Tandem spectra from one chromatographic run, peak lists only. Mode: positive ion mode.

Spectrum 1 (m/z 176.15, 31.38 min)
   Product m/z norm. int. (%)
       56.9413              7
       57.9339             17
       61.0105              4
       70.0634              5
       72.9360              5
       79.0201             12
      101.0018            100
      101.9973             10
      102.9976              5
      117.0199              5
      119.9152              5
      120.9229              9
      134.9538             24
      135.9453              8

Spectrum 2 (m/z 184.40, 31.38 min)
   Product m/z norm. int. (%)
       57.9342              8
       79.0201             22
       84.9584             11
      100.9891             12
      102.9117             14
      102.9688             15
      103.9408              8
      104.9280             11
      108.0269             13
      119.0002             15
      130.9502             26
      174.0048            100
      175.0055             11
      181.9507              7

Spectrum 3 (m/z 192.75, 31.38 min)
   Product m/z norm. int. (%)
       56.0491             12
       70.0646             22
       72.9362              6
       79.0201             10
      100.0747            100
      108.0092              7
      114.0896             27
      118.9230             10
      119.9167              7
      152.0357             12
      174.0041              8
      175.0056              9
      176.0018             10
      189.9819             26

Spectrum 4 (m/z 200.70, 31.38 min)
   Product m/z norm. int. (%)
       57.9343             58
       59.9291             20
       79.0206             25
      100.0741             40
      101.0785             19
      119.9157             46
      120.9224             63
      121.9111             19
      122.9194             23
      135.9465            100
      137.9408             37
      163.9520             63
      197.0631             42
      198.0568             32

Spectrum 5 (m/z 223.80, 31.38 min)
   Product m/z norm. int. (%)
       79.0207             10
       87.9816              8
      100.9889             10
      103.0054            100
      104.0062             14
      105.0021             15
      128.9428              4
      130.9597              5
      134.9529              3
      142.9909              4
      146.9938             60
      147.9946              7
      148.9914              8
      196.0599              5

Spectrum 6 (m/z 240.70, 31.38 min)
   Product m/z norm. int. (%)
       58.0651            100
       81.0692             28
       84.9586             14
       85.9713              7
      123.1151             25
      140.1406              7
      148.9609             38
      162.9736              9
      163.9846             52
      164.9847              8
      165.9808             10
      174.0055              7
      196.0611             19
      218.0317             29

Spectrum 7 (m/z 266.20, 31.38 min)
   Product m/z norm. int. (%)
       79.0207             44
      104.9289             21
      117.0203             23
      118.9230             27
      119.0484             19
      133.9468             35
      134.9397             97
      136.9366             36
      136.9525             49
      138.9478             19
      180.9802             20
      196.0619            100
      218.0290             19
      251.9797             34

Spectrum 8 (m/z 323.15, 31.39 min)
   Product m/z norm. int. (%)
      119.0476             23
      152.9428             19
      162.9731             14
      163.9833             29
      170.9155             28
      172.9105             21
      179.9611             23
      196.0616            100
      218.0305             45
      234.0078             66
      237.1317             19
      249.9796             20
      251.9800             82
      253.9749             34

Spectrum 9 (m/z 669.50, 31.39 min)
   Product m/z norm. int. (%)
      119.0480             16
      196.0622            100
      197.0638              7
      218.0376             24
      234.0146             28
      251.9800             11
      391.1153              9
      413.0856             35
      414.0858              9
      415.0818              9
      425.1466             26
      429.0621             16
      441.1235             15
      447.0323             16

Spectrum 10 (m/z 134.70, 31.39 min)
   Product m/z norm. int. (%)
       50.9722             35
       57.9341             20
       58.9877            100
       62.9896             91
       64.9850              9
       73.9743             12
       74.9769             36
       75.9798             15
       78.0127             13
       81.9899             25
       82.9904             56
       84.9578             10
       85.9608             10
      101.9964             13

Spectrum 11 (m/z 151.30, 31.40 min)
   Product m/z norm. int. (%)
       57.9342            100
       59.9293             56
       61.9271             23
       62.9892             36
       72.9357             23
       74.9355             23
       78.0134             10
      119.9153             16
      120.9234             18
      122.9172             18
      135.0266             12
      135.9452             12
      137.9414             18
      139.9392             19

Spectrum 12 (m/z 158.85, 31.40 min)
   Product m/z norm. int. (%)
       57.9340             17
       58.0633              6
       59.9291              9
       61.0107             21
       62.0179              5
       62.9889             10
       63.9969             61
       79.0205            100
       81.0163              6
      100.0747              7
      119.9148             23
      120.9245             17
      135.9459             19
      137.9417              4

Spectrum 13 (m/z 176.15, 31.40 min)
   Product m/z norm. int. (%)
       55.9330              4
       56.9411              4
       57.9337             14
       58.9876              4
       59.9295              6
       70.0639              4
       72.9360              6
       79.0209             17
      101.0019            100
      101.9974              6
      119.9160              5
      120.9227              7
      134.9539             18
      135.9440              7

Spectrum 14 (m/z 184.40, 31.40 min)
   Product m/z norm. int. (%)
       57.9342             10
       79.0208             28
       84.9586             10
       91.0536              7
      100.9888              9
      102.9143             18
      102.9686             17
      104.9278             11
      108.0268             11
      119.0001             17
      130.9504             22
      174.0049            100
      175.0025             10
      181.9530              9

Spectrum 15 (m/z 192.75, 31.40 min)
   Product m/z norm. int. (%)
       56.0489             12
       70.0649             23
       72.9361              8
       79.0197             10
      100.0750            100
      100.9133              8
      114.0898             29
      118.9230             12
      119.9166              9
      152.0338             11
      174.0038             11
      175.0053             11
      176.0033             15
      189.9815             24

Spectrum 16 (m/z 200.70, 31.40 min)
   Product m/z norm. int. (%)
       57.9343             65
       59.9293             26
       79.0192             26
      100.0735             32
      119.9148             39
      120.9226             52
      121.9123             21
      122.9180             20
      135.9465            100
      137.9438             48
      163.9520             38
      165.9469             22
      197.0634             24
      198.0569             27

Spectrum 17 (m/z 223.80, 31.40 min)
   Product m/z norm. int. (%)
       79.0200             13
       87.9819              7
      100.9890              8
      101.9961              3
      103.0051            100
      104.0054             15
      105.0019             16
      128.9438              5
      130.9600              5
      146.9938             58
      147.9950              8
      148.9898              8
      174.9484              4
      196.0619              4

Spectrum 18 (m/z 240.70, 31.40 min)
   Product m/z norm. int. (%)
       58.0649            100
       79.0209              5
       81.0692             28
       84.0797              9
       84.9590             19
      123.1146             27
      140.1412              7
      148.9601             29
      162.9719              8
      163.9835             41
      165.9803              6
      174.0048              6
      196.0600             14
      218.0299             27

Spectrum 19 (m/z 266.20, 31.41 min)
   Product m/z norm. int. (%)
       79.0206             41
      101.9480             14
      104.9288             22
      117.0197             19
      118.9227             29
      133.9462             33
      134.9389            100
      136.9370             42
      136.9528             40
      138.9481             25
      180.9798             13
      182.9405             14
      196.0614             81
      251.9778             20

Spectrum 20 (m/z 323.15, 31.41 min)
   Product m/z norm. int. (%)
      152.9434             16
      162.9705             16
      163.9827             24
      170.9155             23
      172.9112             19
      179.9613             18
      196.0612            100
      218.0303             40
      234.0063             66
      237.1290             34
      249.9765             17
      251.9796             85
      253.1082             17
      253.9756             38

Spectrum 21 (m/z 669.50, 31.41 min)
   Product m/z norm. int. (%)
      105.0690             32
      196.0618            100
      218.0369             25
      234.0135             27
      251.9801             14
      387.1741             15
      409.1559             54
      410.1582             12
      413.0847             48
      414.0872             13
      425.1311             81
      426.1345             19
      429.0627             17
      447.0326             24

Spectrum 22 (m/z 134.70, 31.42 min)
   Product m/z norm. int. (%)
       50.9722             33
       57.9340             16
       58.9877            100
       62.9893             85
       73.9744             10
       74.9780             37
       75.9800             13
       78.0117             11
       81.9894             22
       82.9916             61
       84.9580             11
       85.9606             11
      101.9970             11
      102.9670             12

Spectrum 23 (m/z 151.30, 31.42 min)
   Product m/z norm. int. (%)
       55.9331             15
       57.9342            100
       59.9294             48
       61.0103             15
       61.9274             21
       62.9898             46
       72.9369             74
       74.9359             22
      102.9285             15
      116.9062             14
      119.9154             16
      120.9221             21
      137.9396             13
      139.9364             14

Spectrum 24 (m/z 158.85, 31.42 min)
   Product m/z norm. int. (%)
       57.9342             23
       58.0645              8
       59.9296              8
       61.0100             19
       62.0165              7
       62.9892             11
       63.9972             59
       79.0203            100
      100.0730              5
      100.9882              4
      103.0046              4
      119.9161             13
      120.9227             13
      135.9470             11

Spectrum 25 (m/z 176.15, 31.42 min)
   Product m/z norm. int. (%)
       56.9405              5
       57.9341             15
       70.0642              6
       72.9350              6
       79.0195             16
      101.0020            100
      101.9201              7
      101.9968              9
      102.9276              5
      120.9232              7
      132.9378              5
      134.9542             20
      135.9448             10
      163.9542              5

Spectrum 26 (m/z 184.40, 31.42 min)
   Product m/z norm. int. (%)
       57.9340             11
       79.0209             42
       91.0527             11
      100.9885             14
      102.9136             20
      102.9674             11
      104.9071              8
      104.9271             15
      108.0276             11
      118.9990             15
      130.9490             19
      135.9472             10
      174.0051            100
      175.0079             11

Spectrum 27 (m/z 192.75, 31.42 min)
   Product m/z norm. int. (%)
       56.0483             11
       70.0639             22
       72.9364              9
       79.0205             14
      100.0746            100
      100.9128              8
      114.0895             27
      118.9233             11
      119.9170              9
      152.0367             15
      174.0031              7
      175.0068              9
      176.0023              9
      189.9810             25

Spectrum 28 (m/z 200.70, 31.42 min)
   Product m/z norm. int. (%)
       57.9343             66
       59.9292             28
       79.0209             34
      100.0742             26
      105.9012             17
      119.9154             46
      120.9238             55
      121.9125             15
      122.9183             29
      135.9471            100
      137.9428             43
      163.9537             47
      197.0624             16
      198.0598             17

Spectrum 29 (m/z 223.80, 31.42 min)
   Product m/z norm. int. (%)
       61.0098              7
       63.9969              6
       79.0203             32
       87.9814              7
      100.9891             13
      103.0048            100
      104.0052             17
      105.0017             18
      118.9984              6
      128.9442              6
      146.9937             60
      147.9947              9
      148.9900              9
      161.0115              8

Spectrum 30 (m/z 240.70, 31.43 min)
   Product m/z norm. int. (%)
       58.0651            100
       79.0201             12
       79.0520              5
       81.0691             27
       84.0805              8
       84.9588             18
       93.0697              6
       95.0840              5
      123.1150             27
      140.1408              8
      148.9605             15
      162.9717              7
      163.9845             18
      218.0297              9

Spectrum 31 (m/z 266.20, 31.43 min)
   Product m/z norm. int. (%)
       79.0203             44
       93.0687             17
      104.9279             22
      117.0197             15
      118.9227             25
      121.0629             24
      133.9458             34
      134.9394            100
      135.9465             16
      136.9365             37
      136.9529             43
      138.9492             25
      182.9417             16
      196.0612             83

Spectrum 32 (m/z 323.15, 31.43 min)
   Product m/z norm. int. (%)
      105.0688             36
      152.9428             22
      162.9717             24
      163.9827             23
      170.9153             19
      179.9610             20
      196.0608             72
      218.0298             15
      228.1934             42
      234.0073             91
      237.1326             26
      251.9792            100
      253.1069             15
      253.9747             43

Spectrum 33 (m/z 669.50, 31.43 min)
   Product m/z norm. int. (%)
      105.0693             40
      121.0635             10
      196.0619             17
      218.0378              8
      387.1740             18
      409.1560             73
      410.1598             16
      413.0845             12
      425.1304            100
      426.1342             22
      427.1309             10
      447.0323              7
      563.3672              6
      604.1995              6

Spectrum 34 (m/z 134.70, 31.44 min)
   Product m/z norm. int. (%)
       50.9721             32
       57.9342             17
       58.9877            100
       62.9897             89
       72.9364             14
       73.9736             12
       74.9780             37
       75.9796             12
       78.0121             11
       81.9894             23
       82.9918             60
       84.9587             13
       85.9609             11
      102.9690             14

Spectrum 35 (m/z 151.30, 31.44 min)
   Product m/z norm. int. (%)
       55.9352             16
       57.9344            100
       59.9290             56
       61.9266             16
       62.9889             32
       71.9283             12
       72.9362             55
       74.9367             26
       78.0122             16
      116.9068             13
      119.9159             16
      120.9232             20
      122.9166             12
      137.9427             12

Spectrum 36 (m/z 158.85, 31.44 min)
   Product m/z norm. int. (%)
       57.9342             15
       58.0648              6
       59.9293              8
       61.0101             15
       62.0177              7
       62.9886              8
       63.9971             52
       79.0206            100
      100.0751              6
      103.0026              4
      119.9156             10
      120.9235              9
      135.9454             10
      137.9393              4

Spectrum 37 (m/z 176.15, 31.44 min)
   Product m/z norm. int. (%)
       55.9337              5
       57.9336             14
       58.9880              6
       63.9961              5
       70.0664              5
       72.9365              5
       79.0210             21
       94.9967              5
      101.0018            100
      101.9201              6
      101.9950              5
      120.9228              7
      134.9534             22
      135.9456             11

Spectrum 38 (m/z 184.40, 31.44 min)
   Product m/z norm. int. (%)
       57.9338             29
       63.9971             23
       77.0372             18
       79.0197             79
       91.0531             20
      100.9884             27
      102.9117             37
      103.0023             20
      104.9278             25
      118.9987             20
      119.9154             16
      130.9507             25
      135.9449             19
      174.0037            100

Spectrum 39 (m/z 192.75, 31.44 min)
   Product m/z norm. int. (%)
       56.0488             11
       61.0101             11
       70.0635             24
       72.9368             15
       79.0194             15
      100.0745            100
      100.9121             13
      114.0898             27
      118.9234             17
      119.9178             10
      152.0348             10
      175.0013              7
      176.0005              8
      189.9833             16

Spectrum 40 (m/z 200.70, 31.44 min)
   Product m/z norm. int. (%)
       57.9341             62
       59.9295             25
       77.0370             18
       79.0200             37
       91.0528             23
       93.0688             23
      100.0742             23
      119.9150             32
      120.9224             52
      121.9082             22
      122.9172             25
      135.9468            100
      137.9426             40
      163.9505             39

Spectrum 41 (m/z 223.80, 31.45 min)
   Product m/z norm. int. (%)
       63.9963              8
       79.0197             43
      100.9892             15
      103.0047            100
      104.0069             13
      105.0019             20
      105.0680             13
      118.9991              8
      146.9940             56
      147.9937              9
      148.9884              8
      161.0075              7
      173.0083              8
      219.1820             38

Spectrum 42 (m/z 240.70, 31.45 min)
   Product m/z norm. int. (%)
       58.0650            100
       79.0202             14
       79.0543              4
       81.0687             27
       84.0796              7
       84.9580             14
       93.0693              6
      121.0621              4
      123.1147             26
      140.1402              6
      148.9597              7
      161.0081              5
      162.9705              5
      163.9822             11

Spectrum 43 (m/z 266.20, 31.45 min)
   Product m/z norm. int. (%)
       79.0203             53
       91.0531             15
       93.0683             29
      104.9287             23
      118.9237             25
      121.0631             44
      133.9469             33
      134.9391            100
      135.9463             16
      136.9351             39
      136.9532             49
      138.9496             21
      195.9483             14
      196.0614             89

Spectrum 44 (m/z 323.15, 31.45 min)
   Product m/z norm. int. (%)
      105.0687             55
      152.9429             20
      162.9702             22
      163.9839             23
      170.9152             21
      179.9602             20
      182.1866             34
      196.0611             58
      228.1920            100
      234.0085             91
      249.9768             24
      251.9793             87
      253.9747             40
      309.1971             24

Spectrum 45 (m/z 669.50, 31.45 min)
   Product m/z norm. int. (%)
      105.0701             51
      121.0638             14
      196.0620              9
      387.1746             21
      388.1778              5
      409.1565             83
      410.1600             18
      413.0837              5
      425.1304            100
      426.1345             21
      427.1317              9
      563.3684              7
      579.3411              7
      604.1994              5

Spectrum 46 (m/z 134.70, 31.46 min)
   Product m/z norm. int. (%)
       50.9720             33
       57.9344             18
       58.9877            100
       62.9895             93
       72.9372             15
       73.9742             11
       74.9779             38
       75.9797             11
       78.0125             14
       81.9895             24
       82.9911             63
       84.9587             13
       85.9622             13
      102.9679             11

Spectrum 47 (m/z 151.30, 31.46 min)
   Product m/z norm. int. (%)
       55.9350             13
       57.9342            100
       59.9298             56
       61.0106             18
       61.9272             16
       62.9897             35
       72.9366             61
       74.9369             21
       78.0138             13
      118.9091             16
      119.9149             19
      120.9233             17
      135.9469             20
      137.9440             16

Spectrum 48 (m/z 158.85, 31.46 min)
   Product m/z norm. int. (%)
       57.9341             18
       58.0640              8
       59.9298              7
       61.0103             16
       62.0187              8
       62.9886              9
       63.9971             52
       79.0205            100
      100.0723              4
      100.9880              5
      103.0055              5
      119.9162             10
      120.9235              7
      135.9467             12

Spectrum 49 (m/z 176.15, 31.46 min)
   Product m/z norm. int. (%)
       55.9338              5
       56.9420              5
       57.9343             21
       58.9876              5
       70.0646              6
       79.0191             18
       97.9929              5
      101.0015            100
      101.9968              6
      119.9138              5
      120.9226              8
      132.9371              5
      134.9530             17
      135.9458              9

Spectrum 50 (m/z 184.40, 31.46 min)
   Product m/z norm. int. (%)
       57.9344             28
       59.9288             14
       63.9965             14
       79.0208             84
       91.0541             23
      100.9882             21
      102.9131             44
      103.0032             17
      104.9077             14
      104.9286             25
      108.0275             14
      130.9508             19
      135.9480             19
      174.0054            100

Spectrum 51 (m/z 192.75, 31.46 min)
   Product m/z norm. int. (%)
       56.0496             11
       61.0092              8
       70.0649             22
       72.9358             14
       79.0209             14
      100.0748            100
      100.9137              9
      114.0899             27
      118.9221             21
      152.0347              9
      174.0052              7
      175.0055              9
      176.0011              6
      189.9815             25

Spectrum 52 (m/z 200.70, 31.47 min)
   Product m/z norm. int. (%)
       57.9340             70
       59.9302             27
       79.0197             38
       93.0685             26
      100.0755             18
      105.9010             20
      119.9162             51
      120.9226             53
      121.9108             24
      122.9177             24
      135.9470            100
      137.9410             53
      163.9516             45
      197.0651             16

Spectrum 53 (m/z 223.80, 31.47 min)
   Product m/z norm. int. (%)
       79.0206             37
       87.9826              8
      100.9893             16
      103.0049            100
      104.0055             15
      105.0029             16
      105.0681             10
      118.9990              8
      146.9942             57
      147.9955              9
      148.9909             10
      161.0090              8
      219.1840             69
      220.1909             11

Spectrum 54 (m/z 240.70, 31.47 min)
   Product m/z norm. int. (%)
       58.0650            100
       59.0673              4
       79.0203             15
       81.0693             29
       84.0799              6
       84.9589             14
       93.0684              6
       95.0837              4
      105.0681              4
      123.1148             22
      140.1412              7
      148.9608             10
      162.9701              7
      163.9826              9

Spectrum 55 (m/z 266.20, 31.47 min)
   Product m/z norm. int. (%)
       79.0200             42
       93.0690             18
      102.9129             13
      104.9278             27
      117.0206             16
      118.9218             22
      121.0629             27
      133.9465             27
      134.9394            100
      135.9480             16
      136.9360             31
      136.9519             47
      138.9492             18
      196.0610             83

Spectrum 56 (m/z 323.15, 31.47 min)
   Product m/z norm. int. (%)
      105.0681             40
      152.9423             23
      162.9702             29
      163.9842             24
      170.9134             16
      179.9606             25
      196.0614             81
      218.0310             19
      228.1920             34
      234.0079             96
      241.1664             13
      249.9795             37
      251.9795            100
      253.9752             46

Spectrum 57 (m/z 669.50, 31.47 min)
   Product m/z norm. int. (%)
      105.0693             46
      121.0635             12
      196.0617             20
      387.1748             22
      409.1551             76
      410.1595             17
      413.0840             13
      425.1285            100
      426.1335             21
      427.1303             10
      525.2719             10
      563.3663             18
      569.2977             12
      579.3389             16

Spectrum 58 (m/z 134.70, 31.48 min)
   Product m/z norm. int. (%)
       50.9722             41
       57.9338             20
       58.9878            100
       62.9896             99
       73.9741             12
       74.9774             39
       75.9803             15
       78.0116             11
       81.9895             28
       82.9913             66
       84.9586             14
       85.9621             10
       86.9578             10
      101.9975             14

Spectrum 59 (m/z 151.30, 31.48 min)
   Product m/z norm. int. (%)
       57.9344            100
       59.9293             53
       61.0102             11
       61.9270             18
       62.9890             34
       72.9357             26
       74.9361             21
      118.9064              9
      119.9158             13
      120.9229             19
      122.9189             13
      135.9478             11
      137.9400             11
      139.9382             12

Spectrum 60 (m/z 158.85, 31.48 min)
   Product m/z norm. int. (%)
       57.9344             23
       58.0648              7
       59.9294             10
       61.0104             16
       62.0177              6
       62.9889             10
       63.9975             55
       78.0109              4
       79.0208            100
      100.0750              4
      119.9156             15
      120.9246             14
      135.9471             13
      137.9435              5

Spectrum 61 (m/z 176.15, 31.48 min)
   Product m/z norm. int. (%)
       57.9335             28
       58.9869             10
       59.9295              8
       70.0654             14
       72.9347             11
       79.0197             31
      101.0022            100
      101.9230             15
      101.9992             18
      119.9151              8
      120.9239             17
      132.9374              7
      134.9523             38
      135.9467             15

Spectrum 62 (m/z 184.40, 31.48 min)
   Product m/z norm. int. (%)
       57.9343             13
       79.0208             32
       91.0531              8
      100.9889             11
      102.9124             16
      102.9676             10
      104.9084              9
      104.9283             12
      108.0279             10
      119.0013             17
      130.9499             16
      135.9474              8
      174.0044            100
      175.0083             16

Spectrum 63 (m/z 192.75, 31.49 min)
   Product m/z norm. int. (%)
       56.0495             14
       70.0647             26
       72.9356             10
       79.0196             14
      100.0741            100
      100.9126             10
      114.0897             34
      118.9220             17
      119.9171             11
      152.0353             14
      174.0038             12
      175.0039             10
      176.0013             14
      189.9810             33

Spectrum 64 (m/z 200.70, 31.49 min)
   Product m/z norm. int. (%)
       57.9342             67
       59.9300             33
       79.0197             30
      100.0743             34
      105.8987             23
      119.9158             49
      120.9227             65
      121.9106             27
      122.9168             28
      135.9472            100
      137.9409             48
      163.9519             37
      197.0629             22
      198.0563             22

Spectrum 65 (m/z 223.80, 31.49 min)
   Product m/z norm. int. (%)
       79.0202             17
       87.9817              7
      100.9897              8
      103.0049            100
      104.0061             15
      105.0020             18
      119.0003              5
      128.9424              5
      146.9945             57
      147.9963              9
      148.9907              8
      174.9479              4
      219.1839             39
      220.1864              6

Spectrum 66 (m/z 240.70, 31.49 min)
   Product m/z norm. int. (%)
       58.0652            100
       79.0209              9
       81.0688             26
       84.0797              8
       84.9590             20
      123.1152             25
      140.1420              7
      148.9607             25
      162.9701              8
      163.9843             32
      165.9816              5
      174.0048              6
      196.0607             13
      218.0299             20

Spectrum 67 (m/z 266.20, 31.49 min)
   Product m/z norm. int. (%)
       79.0208             48
      101.9492             15
      102.9129             15
      104.9289             28
      117.0207             27
      118.9234             29
      133.9467             35
      134.9393            100
      136.9458             91
      138.9499             25
      180.9804             18
      182.9413             21
      196.0618             89
      251.9802             21

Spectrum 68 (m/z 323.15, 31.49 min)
   Product m/z norm. int. (%)
      134.9381             10
      152.9441             15
      162.9715             16
      163.9838             23
      170.9149             19
      172.9113             14
      179.9620             16
      196.0614             90
      218.0308             27
      234.0082             60
      249.9786             38
      251.9802            100
      253.9755             38
      309.1994             11

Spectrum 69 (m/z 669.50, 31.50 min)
   Product m/z norm. int. (%)
      105.0693             32
      196.0619            100
      218.0380             24
      234.0136             25
      409.1564             49
      413.0851             48
      425.1302             66
      447.0328             27
      525.2740             19
      553.3263             23
      563.3678             70
      569.3007             50
      579.3423             49
      613.3239             19

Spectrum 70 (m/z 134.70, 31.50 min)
   Product m/z norm. int. (%)
       50.9721             31
       57.9339             17
       58.9876            100
       62.9897             89
       73.9739             11
       74.9764             41
       75.9792             13
       78.0125             12
       81.9894             26
       82.9912             59
       84.9580             14
       85.9609             11
       86.9563             13
      101.9962             10

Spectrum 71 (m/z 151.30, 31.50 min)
   Product m/z norm. int. (%)
       57.9342            100
       59.9293             41
       62.9896             38
       72.9362             19
       74.9356             16
       78.0123             16
      118.9072             18
      119.9144             23
      120.9234             35
      122.9184             18
      124.9167             14
      135.9468             27
      137.9429             18
      139.9384             31

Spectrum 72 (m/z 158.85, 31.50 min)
   Product m/z norm. int. (%)
       56.9637              7
       57.9341             25
       58.0642              6
       59.9290             11
       61.0096             13
       62.0170              5
       62.9893             13
       63.9974             51
       79.0205            100
      100.0734              6
      105.8983              4
      119.9166             22
      120.9230             20
      135.9461             12

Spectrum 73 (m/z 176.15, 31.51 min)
   Product m/z norm. int. (%)
       56.9401              4
       57.9343             17
       58.9873              7
       59.9300              5
       70.0643              5
       72.9365              4
       79.0199             18
       98.9733              4
      101.0022            100
      101.9975              9
      117.0193              5
      120.9232              7
      134.9543             20
      135.9459              9

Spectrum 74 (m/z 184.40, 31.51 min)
   Product m/z norm. int. (%)
       57.9346              7
       79.0200             20
       84.9586              7
      100.9895             10
      102.9129             13
      102.9680             10
      104.9276              9
      108.0279             12
      119.0004             18
      130.9512             18
      135.9465              8
      174.0048            100
      175.0039             11
      181.9544              7

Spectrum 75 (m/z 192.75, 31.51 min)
   Product m/z norm. int. (%)
       56.0485             13
       70.0647             24
       72.9363             10
       79.0198             11
      100.0746            100
      100.9132              9
      114.0898             31
      118.9235             18
      119.9166             11
      152.0346             15
      174.0029             13
      175.0046             10
      176.0014             14
      189.9820             33

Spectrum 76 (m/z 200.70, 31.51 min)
   Product m/z norm. int. (%)
       57.9337             36
       59.9290             15
       79.0198             15
      100.0752             29
      101.0782             16
      105.9000             16
      119.9157             33
      120.9223             48
      122.9180             19
      135.9469            100
      137.9422             37
      163.9524             41
      197.0624             28
      198.0574             19

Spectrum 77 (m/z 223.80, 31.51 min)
   Product m/z norm. int. (%)
       79.0203             10
       87.9815              9
      100.9894              7
      101.9956              3
      103.0053            100
      104.0057             14
      105.0021             16
      128.9433              3
      130.9583              5
      146.9947             63
      147.9946             10
      148.9908              9
      196.0620              6
      219.1843              6

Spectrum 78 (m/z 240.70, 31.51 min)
   Product m/z norm. int. (%)
       58.0650            100
       81.0690             29
       84.0790              7
       84.9592             20
      123.1151             29
      140.1413              8
      148.9607             35
      162.9700             10
      163.9837             46
      164.9827              6
      165.9824              8
      174.0041              9
      196.0605             21
      218.0304             39

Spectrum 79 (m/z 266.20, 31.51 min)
   Product m/z norm. int. (%)
       79.0201             36
      104.9284             24
      117.0200             25
      118.9225             28
      133.9464             27
      134.9391            100
      136.9354             38
      136.9512             48
      138.9492             23
      180.9807             20
      195.9418             15
      196.0605             85
      218.0300             16
      251.9786             28

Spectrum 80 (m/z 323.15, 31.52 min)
   Product m/z norm. int. (%)
      134.9385              8
      152.9433             13
      162.9714             12
      163.9843             18
      170.9153             18
      172.9111             14
      179.9614             13
      196.0615            100
      200.1625             11
      218.0297             31
      234.0069             50
      249.9776             23
      251.9797             86
      253.9751             36

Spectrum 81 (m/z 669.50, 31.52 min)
   Product m/z norm. int. (%)
      196.0618            100
      218.0377             23
      234.0141             28
      371.2347             16
      413.0849             42
      425.1291             17
      429.0616             20
      447.0316             23
      553.3250             15
      563.3678             63
      564.3717             16
      569.2999             30
      579.3414             45
      613.3254             24

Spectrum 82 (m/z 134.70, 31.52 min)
   Product m/z norm. int. (%)
       50.9717             29
       57.9338             17
       58.9876            100
       62.9893             78
       72.9365             11
       73.9742             11
       74.9768             34
       75.9797             14
       78.0131             11
       81.9894             27
       82.9912             61
       84.9586             12
      101.9962              9
      102.9678             10

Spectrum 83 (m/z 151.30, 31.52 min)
   Product m/z norm. int. (%)
       57.9341            100
       59.9298             43
       61.0095             13
       61.9272             15
       62.9891             33
       72.9356             29
       74.9359             19
      102.9272             11
      119.9151             13
      120.9220             19
      122.9181             13
      135.9460             14
      137.9442             11
      139.9375             12

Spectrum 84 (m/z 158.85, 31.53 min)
   Product m/z norm. int. (%)
       56.9641             10
       57.9338             34
       58.0647              7
       59.9295             12
       61.0104             19
       62.9883             15
       63.9967             55
       79.0206            100
       81.0160              6
      100.0738              6
      119.9162             24
      120.9234             17
      121.9113              6
      135.9474             18

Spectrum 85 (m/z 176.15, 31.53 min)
   Product m/z norm. int. (%)
       55.9330              4
       56.9414              5
       57.9334             21
       59.9292              6
       70.0630              8
       79.0205             18
      101.0017            100
      101.9218              6
      101.9991             12
      117.0206              6
      119.9153              7
      120.9226             10
      134.9530             19
      135.9447              8

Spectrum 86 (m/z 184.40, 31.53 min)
   Product m/z norm. int. (%)
       79.0195             17
      102.9139             13
      102.9683              9
      104.9085              5
      104.9281              9
      106.9239              5
      108.0281              9
      118.9989             12
      130.9502             16
      135.9452              7
      137.9413              5
      174.0041            100
      175.0045             11
      181.9519              6

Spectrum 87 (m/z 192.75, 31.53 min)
   Product m/z norm. int. (%)
       56.0490             11
       61.0101              8
       70.0639             25
       72.9362              7
       79.0206             11
      100.0745            100
      114.0896             30
      118.9241              9
      119.9168             12
      152.0345             12
      174.0046             11
      175.0053             10
      175.9992             11
      189.9818             31

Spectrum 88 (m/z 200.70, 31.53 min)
   Product m/z norm. int. (%)
       57.9340             65
       59.9288             25
       79.0201             23
      100.0733             38
      101.0781             20
      119.9150             42
      120.9231             50
      122.9176             29
      135.9462            100
      137.9418             52
      163.9517             37
      165.9483             22
      197.0634             42
      198.0569             27

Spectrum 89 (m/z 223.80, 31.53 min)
   Product m/z norm. int. (%)
       62.0183              4
       79.0205              9
       87.9818              8
      100.9891             10
      103.0047            100
      104.0063             17
      105.0022             15
      128.9439              3
      130.9583              6
      142.9884              3
      146.9937             65
      147.9942              9
      148.9908              9
      196.0625              5

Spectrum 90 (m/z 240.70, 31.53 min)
   Product m/z norm. int. (%)
       58.0650            100
       79.0539              6
       81.0692             27
       84.0794              7
       84.9591             23
      123.1145             29
      140.1414              8
      148.9607             27
      162.9704             10
      163.9835             36
      165.9807              5
      174.0043              9
      196.0605             21
      218.0311             31

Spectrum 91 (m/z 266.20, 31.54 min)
   Product m/z norm. int. (%)
       79.0202             38
      104.9284             26
      117.0203             18
      118.9226             25
      133.9463             29
      134.9393            100
      136.9360             40
      136.9521             49
      138.9486             23
      180.9813             17
      182.9411             18
      195.9456             14
      196.0613             70
      251.9801             30

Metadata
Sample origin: Brachypodium distachyon
Acquired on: TripleTOF 6600
Preparation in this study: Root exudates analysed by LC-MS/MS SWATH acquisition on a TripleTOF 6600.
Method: LC-MS/MS SWATH, TripleTOF 6600
Material: root exudate
Title: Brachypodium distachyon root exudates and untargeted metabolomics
